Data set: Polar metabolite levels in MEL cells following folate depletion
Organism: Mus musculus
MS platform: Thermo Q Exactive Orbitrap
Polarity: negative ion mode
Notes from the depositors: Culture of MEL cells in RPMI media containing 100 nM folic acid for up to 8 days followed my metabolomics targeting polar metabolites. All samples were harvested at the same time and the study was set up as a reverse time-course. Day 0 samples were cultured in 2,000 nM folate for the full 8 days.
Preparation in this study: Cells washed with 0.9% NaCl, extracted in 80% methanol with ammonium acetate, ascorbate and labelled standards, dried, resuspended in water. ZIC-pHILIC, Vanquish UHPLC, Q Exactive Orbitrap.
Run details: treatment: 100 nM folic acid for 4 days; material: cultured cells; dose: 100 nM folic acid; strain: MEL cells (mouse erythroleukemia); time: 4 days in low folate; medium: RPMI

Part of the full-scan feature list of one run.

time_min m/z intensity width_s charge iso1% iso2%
2.10 335.224 4.2e4 10 - - -
2.12 232.925 2.2e5 9 - - -
2.12 185.119 1.1e5 22 - - -
2.12 155.108 1.0e5 19 - - -
2.12 114.937 9.7e4 12 - - -
2.12 263.635 8.2e4 6 - - -
2.12 277.157 7.4e4 6 - - -
2.12 188.076 7.2e4 6 - - -
2.12 167.108 6.6e4 22 - - -
2.12 258.118 5.8e4 17 - - -
2.12 100.041 5.4e4 123 - - -
2.12 261.619 5.3e4 7 - - -
2.12 229.145 4.6e4 17 - - -
2.12 225.008 4.4e4 6 - - -
2.14 228.161 4.5e5 7 - - -
2.14 171.103 2.8e5 14 - - -
2.14 243.172 2.5e5 9 - - -
2.14 524.245 1.0e5 7 - - -
2.14 262.627 9.7e4 6 - - -
2.14 213.023 9.1e4 6 - - -
2.14 526.261 8.0e4 6 - - -
2.14 94.978 7.8e4 59 - - -
2.14 113.061 7.7e4 41 - - -
2.14 165.092 5.7e4 23 - - -
2.17 127.077 3.3e5 7 - - -
2.17 378.243 2.8e5 10 1 19 -
2.17 111.045 2.6e5 7 - - -
2.17 344.037 2.3e5 9 2 33 -
2.17 215.111 1.7e5 7 - - -
2.17 145.087 1.5e5 6 - - -
2.17 269.177 9.4e4 12 - - -
2.17 201.114 9.0e4 10 - - -
2.17 501.666 6.7e4 10 - - -
2.17 229.109 6.2e4 10 - - -
2.17 514.674 6.1e4 10 - - -
2.17 213.114 6.0e4 14 - - -
2.17 152.072 5.1e4 13 - - -
2.17 243.124 5.0e4 9 - - -
2.17 297.172 4.3e4 9 - - -
2.17 167.072 4.3e4 12 - - -
2.17 894.593 3.1e4 32 - - -
2.17 229.072 2.8e4 10 - - -
2.19 207.013 4.3e5 13 - - -
2.19 157.087 4.0e5 6 - - -
2.19 154.088 3.9e5 7 - - -
2.19 216.071 3.8e5 4 - - -
2.19 214.146 3.5e5 4 - - -
2.19 179.036 2.4e5 6 - - -
2.19 183.103 1.9e5 7 - - -
2.19 381.125 1.9e5 6 - - -
2.19 215.093 1.8e5 6 - - -
2.19 227.093 1.7e5 7 - - -
2.19 159.103 1.6e5 13 - - -
2.19 173.119 1.5e5 20 - - -
2.19 149.061 1.5e5 7 - - -
2.19 229.156 1.4e5 6 - - -
2.19 199.098 1.4e5 9 - - -
2.19 301.158 1.3e5 7 - - -
2.19 243.088 1.2e5 7 - - -
2.19 152.535 1.1e5 9 - - -
2.19 169.088 1.0e5 28 - - -
2.19 372.158 9.5e4 4 - - -
2.19 213.078 9.3e4 17 - - -
2.19 155.072 9.0e4 70 - - -
2.19 196.026 8.9e4 40 - - -
2.19 227.130 8.6e4 23 - - -
2.19 376.227 7.5e4 7 - - -
2.19 197.082 6.8e4 17 - - -
2.19 487.651 5.4e4 7 - - -
2.19 170.029 4.9e4 6 - - -
2.19 78.959 4.8e4 7 - - -
2.19 257.140 4.7e4 15 - - -
2.19 226.109 4.5e4 17 - - -
2.19 287.151 4.3e4 12 - - -
2.22 202.109 3.2e5 19 - - -
2.22 701.538 4.0e4 41 - - -
2.24 201.078 6.3e4 35 - - -
2.24 323.151 3.4e4 41 - - -
2.29 834.591 3.4e4 26 - - -
2.29 182.047 3.3e4 15 - - -
2.29 872.608 2.4e4 16 - - -
2.31 146.025 4.6e4 29 - - -
2.31 244.014 4.5e4 22 - - -
2.31 197.050 4.2e4 18 - - -
2.31 874.625 3.2e4 75 - - -
2.31 726.549 3.0e4 47 - - -
2.31 91.178 2.4e4 32 - - -
2.34 93.035 8.1e4 16 - - -
2.34 699.500 3.3e4 20 - - -
2.36 163.025 4.3e4 76 - - -
2.36 143.916 3.0e4 70 - - -
2.36 133.051 2.9e4 9 - - -
2.36 166.015 2.4e4 42 - - -
2.36 715.517 2.4e4 15 - - -
2.36 109.077 2.3e4 12 - - -
2.39 193.109 4.5e4 18 - - -
2.39 125.900 3.3e4 18 - - -
2.39 229.145 2.5e4 12 - - -
2.41 184.099 2.4e4 10 - - -
2.41 281.177 2.3e4 9 - - -
2.44 213.964 1.6e5 10 - - -
2.44 199.062 6.3e4 31 - - -
2.44 120.973 5.0e4 124 - - -
2.46 199.008 2.4e5 16 - - -
2.46 203.003 1.4e5 9 - - -
2.46 247.065 4.2e4 26 - - -
2.46 260.929 2.3e4 10 - - -
2.49 94.978 7.1e4 77 - - -
2.49 137.025 5.8e4 45 - - -
2.49 206.083 4.5e4 31 - - -
2.49 871.662 2.7e4 59 - - -
2.51 151.040 1.7e5 12 - - -
2.51 172.992 8.0e4 10 - - -
2.51 112.041 4.7e4 231 - - -
2.51 164.036 4.2e4 29 - - -
2.51 180.034 3.1e4 26 - - -
2.51 874.681 2.7e4 66 - - -
2.51 421.228 2.3e4 19 - - -
2.53 179.012 7.2e4 12 - - -
2.56 454.319 5.6e4 50 - - -
2.56 156.067 5.1e4 231 - - -
2.56 211.062 3.8e4 18 - - -
2.56 214.073 2.8e4 12 - - -
2.56 82.954 2.5e4 45 - - -
2.56 132.049 2.3e4 13 - - -
2.58 171.013 4.2e5 13 1 7 -
2.58 114.937 8.3e4 23 - - -
2.58 226.997 6.2e4 69 - - -
2.58 172.098 4.6e4 34 - - -
2.61 92.022 1.6e5 12 - - -
2.61 74.991 1.4e5 10 - - -
2.61 173.082 6.2e4 56 - - -
2.61 157.051 5.6e4 110 - - -
2.61 482.758 3.2e4 9 - - -
2.61 148.026 3.1e4 183 - - -
2.61 229.998 2.5e4 9 - - -
2.61 395.391 2.2e4 20 - - -
2.61 313.239 2.2e4 12 - - -
2.63 241.073 4.3e4 29 - - -
2.63 187.062 4.1e4 44 - - -
2.63 220.066 3.8e4 29 - - -
2.63 261.150 2.5e4 47 - - -
2.63 381.205 2.5e4 26 - - -
2.66 93.002 3.9e4 12 - - -
2.66 245.104 3.8e4 45 - - -
2.66 149.082 3.7e4 12 - - -
2.66 355.066 3.5e4 18 - - -
2.66 202.055 2.9e4 29 - - -
2.66 125.900 2.6e4 9 - - -
2.66 297.172 2.2e4 13 - - -
2.70 370.871 4.0e4 18 - - -
2.70 127.004 2.9e4 16 - - -
2.70 78.967 2.4e4 53 - - -
2.73 83.014 2.2e5 12 - - -
2.73 232.925 1.6e5 18 - - -
2.73 160.044 8.5e4 28 - - -
2.73 159.030 3.7e4 26 - - -
2.73 204.052 2.9e4 13 - - -
2.73 180.016 2.7e4 37 - - -
2.73 126.056 2.7e4 59 - - -
2.75 134.048 4.2e5 19 1 6 -
2.75 371.061 3.1e5 18 1 21 -
2.75 181.992 4.5e4 12 - - -
2.75 86.025 2.4e4 76 - - -
2.75 128.072 2.3e4 18 - - -
2.75 831.601 2.2e4 22 - - -
2.78 296.083 5.9e4 19 - - -
2.78 281.177 2.5e4 18 - - -
2.80 192.067 4.5e4 29 - - -
2.80 285.208 3.9e4 215 - - -
2.80 263.166 2.4e4 25 - - -
2.83 72.009 1.0e5 9 - - -
2.83 206.950 6.0e4 132 - - -
2.83 206.013 3.8e4 15 - - -
2.83 233.925 2.7e4 12 - - -
2.83 129.039 2.5e4 82 - - -
2.83 212.021 2.4e4 16 - - -
2.83 167.072 2.3e4 15 - - -
2.83 200.174 2.1e4 23 - - -
2.85 111.938 2.2e4 12 - - -
2.88 115.040 3.0e5 22 1 8 -
2.88 233.104 1.7e5 41 - - -
2.88 144.031 7.1e4 23 - - -
2.88 248.081 4.5e4 51 - - -
2.88 191.108 3.6e4 123 - - -
2.88 185.046 2.8e4 23 - - -
2.88 310.176 2.7e4 63 - - -
2.88 222.159 2.2e4 15 - - -
2.88 146.046 2.2e4 26 - - -
2.88 293.141 2.1e4 9 - - -
2.90 356.173 5.6e4 50 - - -
2.90 204.089 3.7e4 136 - - -
2.90 229.145 2.6e4 34 - - -
2.90 177.093 2.3e4 23 - - -
2.90 299.150 2.2e4 41 - - -
2.92 137.987 4.2e4 25 - - -
2.92 141.020 3.0e4 16 - - -
2.92 94.985 2.9e4 26 - - -
2.92 213.114 2.8e4 34 - - -
2.92 257.925 2.5e4 12 - - -
2.92 385.094 2.2e4 15 - - -
2.95 188.987 6.9e4 9 - - -
2.95 237.077 6.9e4 155 - - -
2.95 162.961 5.8e4 151 - - -
2.95 156.953 3.5e4 109 - - -
2.95 205.109 3.4e4 15 - - -
2.95 293.152 2.7e4 26 - - -
2.95 81.046 2.5e4 32 - - -
2.97 192.043 5.0e4 15 - - -
2.97 275.169 2.6e4 35 - - -
2.97 268.237 2.5e4 21 - - -
3.00 188.093 4.8e4 48 - - -
3.00 313.131 2.5e4 9 - - -
3.00 752.555 2.3e4 10 - - -
3.02 190.055 2.0e5 26 - - -
3.02 158.083 6.8e4 53 - - -
3.02 212.166 2.4e4 19 - - -
3.02 208.935 2.3e4 29 - - -
3.02 381.233 2.2e4 19 - - -
3.05 194.906 2.4e5 130 - - -
3.05 108.997 4.0e4 10 - - -
3.05 157.015 2.6e4 10 - - -
3.05 211.029 2.6e4 6 - - -
3.07 273.092 8.5e4 41 - - -
3.07 257.079 3.2e4 9 - - -
3.07 235.954 3.2e4 88 - - -
3.07 295.120 2.3e4 19 - - -
3.10 188.940 3.8e5 209 - - -
3.10 170.997 8.3e4 170 - - -
3.10 105.056 7.3e4 12 - - -
3.10 244.906 6.8e4 138 - - -
3.10 98.949 5.4e4 12 - - -
3.10 448.214 4.4e4 18 - - -
3.10 152.535 3.0e4 32 - - -
3.10 85.066 2.8e4 18 - - -
3.12 117.929 6.0e4 183 - - -
3.14 201.125 3.7e4 37 - - -
3.14 133.992 3.5e4 18 - - -
3.14 99.045 3.4e4 98 - - -
3.14 90.028 2.2e4 26 - - -
3.14 221.104 2.1e4 9 - - -
3.17 161.046 2.8e5 23 - - -
3.17 205.036 2.7e5 26 - - -
3.17 176.523 3.6e4 13 - - -
3.17 297.918 3.1e4 28 - - -
3.17 275.168 2.5e4 13 - - -
3.17 297.281 2.4e4 19 - - -
3.19 375.032 8.3e4 16 - - -
3.19 79.957 2.3e4 13 - - -
3.19 179.072 2.2e4 34 - - -
3.22 186.114 1.3e5 25 - - -
3.22 317.115 3.4e4 10 - - -
3.22 223.603 2.9e4 16 - - -
3.22 154.051 2.1e4 18 - - -
3.24 127.030 3.3e5 10 - - -
3.24 176.021 1.3e5 16 - - -
3.24 125.036 6.4e4 40 - - -
3.24 180.016 3.5e4 145 - - -
3.24 189.078 3.4e4 86 - - -
3.24 102.020 2.9e4 13 - - -
3.27 176.039 2.1e5 24 - - -
3.27 742.544 2.4e4 22 - - -
3.27 206.039 2.4e4 19 - - -
3.29 130.015 1.7e5 15 - - -
3.29 118.958 5.0e4 231 - - -
3.29 260.929 3.7e4 110 - - -
3.29 219.941 2.3e4 32 - - -
3.32 370.870 4.1e4 21 - - -
3.32 151.052 3.4e4 76 - - -
3.32 94.985 3.0e4 10 - - -
3.32 125.047 2.6e4 12 - - -
3.32 254.907 2.2e4 25 - - -
3.34 146.029 6.0e4 19 - - -
3.34 281.177 2.4e4 70 - - -
3.36 229.039 3.9e4 12 - - -
3.36 220.888 3.2e4 94 - - -
3.36 139.052 3.0e4 44 - - -
3.36 395.391 2.7e4 35 - - -
3.36 313.239 2.3e4 26 - - -
3.39 258.922 1.0e5 197 - - -
3.39 88.988 6.9e4 70 - - -
3.39 397.228 4.3e4 203 - - -
3.39 263.166 2.5e4 7 - - -
3.39 234.151 2.4e4 63 - - -
3.39 174.013 2.4e4 9 - - -
3.39 100.012 2.2e4 22 - - -
3.41 117.056 1.7e5 31 - - -
3.41 257.031 1.2e5 15 - - -
3.41 152.987 5.0e4 13 - - -
3.41 124.052 2.3e4 43 - - -
3.44 129.024 2.6e4 13 - - -
3.46 94.978 9.0e4 44 - - -
3.46 169.000 3.5e4 10 - - -
3.46 153.067 3.3e4 47 - - -
3.46 183.067 3.3e4 25 - - -
3.46 162.013 3.2e4 22 - - -
3.46 272.884 3.1e4 40 - - -
3.46 381.233 2.5e4 31 - - -
3.49 118.023 2.3e4 15 - - -
3.51 145.051 1.3e5 23 - - -
3.51 220.029 3.7e4 21 - - -
3.51 100.004 2.4e4 32 - - -
3.54 141.056 2.7e4 66 - - -
3.54 179.072 2.6e4 26 - - -
3.54 125.025 2.2e4 56 - - -
3.56 255.089 2.3e5 25 1 16 -
3.56 392.121 7.9e4 35 - - -
3.56 174.017 6.1e4 190 - - -
3.56 192.104 3.4e4 113 - - -
3.56 200.943 3.2e4 81 - - -
3.56 212.021 2.9e4 59 - - -
3.56 227.166 2.5e4 104 - - -
3.56 185.046 2.4e4 15 - - -
3.56 181.088 2.3e4 43 - - -
3.56 241.109 2.2e4 15 - - -
3.59 184.062 2.9e4 37 - - -
3.59 201.029 2.4e4 18 - - -
3.59 180.959 2.3e4 41 - - -
3.61 263.045 4.1e5 15 - - -
3.61 249.050 2.0e5 16 1 13 -
3.61 265.042 1.2e5 15 - - -
3.61 281.090 1.1e5 16 - - -
3.61 138.056 5.2e4 32 - - -
3.61 231.136 4.2e4 40 - - -
3.61 244.048 3.9e4 18 - - -
3.61 395.391 3.5e4 59 - - -
3.61 87.020 2.8e4 10 - - -
3.61 401.086 2.6e4 9 - - -
3.61 244.986 2.2e4 19 - - -
3.63 96.978 4.1e5 16 - - -
3.63 137.036 9.6e4 34 - - -
3.63 311.051 8.5e4 16 - - -
3.63 289.043 4.5e4 18 - - -
3.63 203.020 3.9e4 21 - - -
3.63 112.017 3.8e4 16 - - -
3.63 265.024 3.1e4 15 - - -
3.63 293.040 2.9e4 10 - - -
3.63 135.057 2.9e4 21 - - -
3.63 409.020 2.2e4 6 - - -
3.66 147.067 8.6e4 47 - - -
3.66 227.141 4.6e4 38 - - -
3.66 223.135 3.7e4 202 - - -
3.66 169.018 3.4e4 12 - - -
3.66 234.151 2.8e4 47 - - -
3.66 139.939 2.2e4 25 - - -
3.68 150.056 1.0e5 16 - - -
3.68 154.038 3.4e4 13 - - -
3.68 81.046 2.6e4 22 - - -
3.71 122.025 5.8e4 53 - - -
3.71 143.035 4.8e4 34 - - -
3.71 241.073 2.7e4 34 - - -
3.73 115.077 4.4e5 18 1 7 -
3.73 159.067 3.2e5 15 1 9 -
3.73 191.083 1.1e5 22 - - -
3.73 113.036 5.2e4 50 - - -
3.73 127.040 3.6e4 128 - - -
3.73 133.051 2.7e4 12 - - -
3.73 137.967 2.4e4 23 - - -
3.73 219.941 2.3e4 21 - - -
3.76 275.168 3.8e4 66 - - -
3.78 166.052 1.4e5 21 1 17 -
3.78 177.023 8.2e4 23 - - -
3.78 353.344 2.3e4 28 - - -
3.78 128.045 2.2e4 9 - - -
3.81 239.079 1.2e5 16 - - -
3.81 241.145 2.6e4 38 - - -
3.81 174.078 2.5e4 18 - - -
3.81 199.955 2.5e4 15 - - -
3.81 763.568 2.2e4 23 - - -
3.81 368.363 2.2e4 9 - - -
3.83 133.015 5.8e4 51 - - -
3.83 213.012 4.7e4 35 - - -
3.83 307.196 3.9e4 171 - - -
3.83 297.281 2.7e4 59 - - -
3.83 213.514 2.6e4 29 - - -
3.83 808.606 2.5e4 29 - - -
3.83 874.680 2.4e4 23 - - -
3.85 133.992 1.5e5 18 - - -
3.85 162.078 5.0e4 15 - - -
3.85 185.112 2.6e4 100 - - -
3.85 297.172 2.2e4 65 - - -
3.88 273.093 2.8e4 72 - - -
3.88 129.039 2.3e4 22 - - -
3.90 222.159 2.2e4 19 - - -
3.93 96.978 4.8e5 22 - - -
3.93 198.955 1.4e5 210 - - -
3.93 298.915 1.1e5 98 - - -
3.93 185.010 1.0e5 18 - - -
3.93 459.328 8.3e4 233 - - -
3.93 250.948 6.0e4 232 - - -
3.93 349.243 4.1e4 154 - - -
3.93 255.124 3.3e4 53 - - -
3.93 959.026 3.1e4 22 - - -
3.93 222.916 2.8e4 22 - - -
3.93 260.130 2.4e4 37 - - -
3.93 780.580 2.2e4 22 - - -
3.93 82.030 2.2e4 15 - - -
3.93 845.582 2.2e4 10 - - -
3.95 116.929 4.3e5 26 - - -
3.95 220.937 7.4e4 187 - - -
